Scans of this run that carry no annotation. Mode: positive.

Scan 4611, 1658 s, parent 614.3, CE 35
#m/z  Abundance
187.1  0.155
290.2  0.146
314.1  1.000
355.2  0.264
373.2  0.203
409.4  0.274
434.3  0.209
451.7  0.508
452.3  0.206
466.9  0.256
503.3  0.371
529.0  0.384
529.7  0.294
538.9  0.228
556.8  0.278
569.4  0.232
570.8  0.491
573.5  0.302
586.4  0.204
596.2  0.694
598.6  0.689
603.0  0.347

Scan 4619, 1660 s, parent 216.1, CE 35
#m/z  Abundance
125.9  0.288
198.0  1.000

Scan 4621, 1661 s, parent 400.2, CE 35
#m/z  Abundance
121.0  0.216
123.9  0.030
152.0  0.577
175.0  0.111
187.1  0.025
238.1  0.038
268.0  0.021
277.1  0.381
310.2  0.011
314.2  0.151
319.1  0.011
320.1  0.037
338.2  0.034
340.7  0.021
356.2  1.000
368.9  0.017
381.4  0.021
382.3  0.029
383.1  0.010
390.9  0.023

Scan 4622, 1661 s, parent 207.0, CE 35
#m/z  Abundance
88.9  0.119
107.0  0.012
108.8  0.010
123.0  0.012
132.9  0.225
137.0  0.018
138.8  0.012
145.0  0.116
147.0  0.062
150.9  0.436
160.9  0.265
161.9  0.011
163.1  0.020
164.2  0.011
165.0  0.044
171.0  0.016
174.9  0.101
177.0  0.013
179.1  0.089
188.9  1.000
197.8  0.013

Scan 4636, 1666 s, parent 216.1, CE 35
#m/z  Abundance
125.9  0.307
198.0  1.000

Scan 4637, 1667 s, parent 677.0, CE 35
#m/z  Abundance
272.2  0.065
384.3  0.247
400.0  0.062
410.7  0.086
428.3  0.163
489.4  0.098
509.0  0.076
545.5  0.173
546.3  0.081
578.9  0.088
588.3  0.597
589.4  0.236
595.5  0.249
604.6  0.127
611.9  0.078
617.0  0.086
632.4  1.000
633.4  0.686
646.5  0.065
658.6  0.128
659.3  0.108
668.2  0.115

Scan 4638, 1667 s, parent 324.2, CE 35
#m/z  Abundance
212.1  0.029
235.1  0.012
268.1  1.000
306.1  0.036

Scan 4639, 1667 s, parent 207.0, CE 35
#m/z  Abundance
88.9  0.075
100.8  0.012
133.0  0.210
136.9  0.013
144.9  0.123
147.0  0.043
149.0  0.010
151.0  0.398
159.0  0.011
160.9  0.270
163.1  0.023
165.0  0.051
171.0  0.020
174.8  0.151
176.9  0.021
179.0  0.074
188.9  1.000
198.2  0.015

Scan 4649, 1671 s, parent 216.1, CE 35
#m/z  Abundance
126.0  0.298
198.1  1.000

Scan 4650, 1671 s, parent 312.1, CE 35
#m/z  Abundance
133.0  0.012
196.9  0.040
213.1  0.023
231.1  0.040
249.0  1.000
266.0  0.028
276.3  0.011
277.0  0.018
293.5  0.024
294.2  0.087
294.9  0.179

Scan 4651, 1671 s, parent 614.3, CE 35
#m/z  Abundance
221.0  0.042
225.1  0.113
314.3  1.000
383.2  0.119
432.1  0.055
450.0  0.066
452.0  0.046
466.6  0.074
468.5  0.059
469.6  0.052
485.2  0.043
498.3  0.067
524.0  0.092
526.1  0.119
571.2  0.085
587.2  0.085
590.9  0.070
596.2  0.385
597.5  0.122
598.3  0.096
599.4  0.052
604.5  0.111

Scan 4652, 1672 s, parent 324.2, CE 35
#m/z  Abundance
212.0  0.033
268.1  1.000
306.1  0.046

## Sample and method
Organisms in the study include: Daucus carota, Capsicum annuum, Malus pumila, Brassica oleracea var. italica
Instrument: LTQ-FT (Thermo Fisher Scientific)
Run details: organism: Citrus sinensis; isolate: KDRI2022_SE62_KP011; tissue: peeled fruit
Dataset: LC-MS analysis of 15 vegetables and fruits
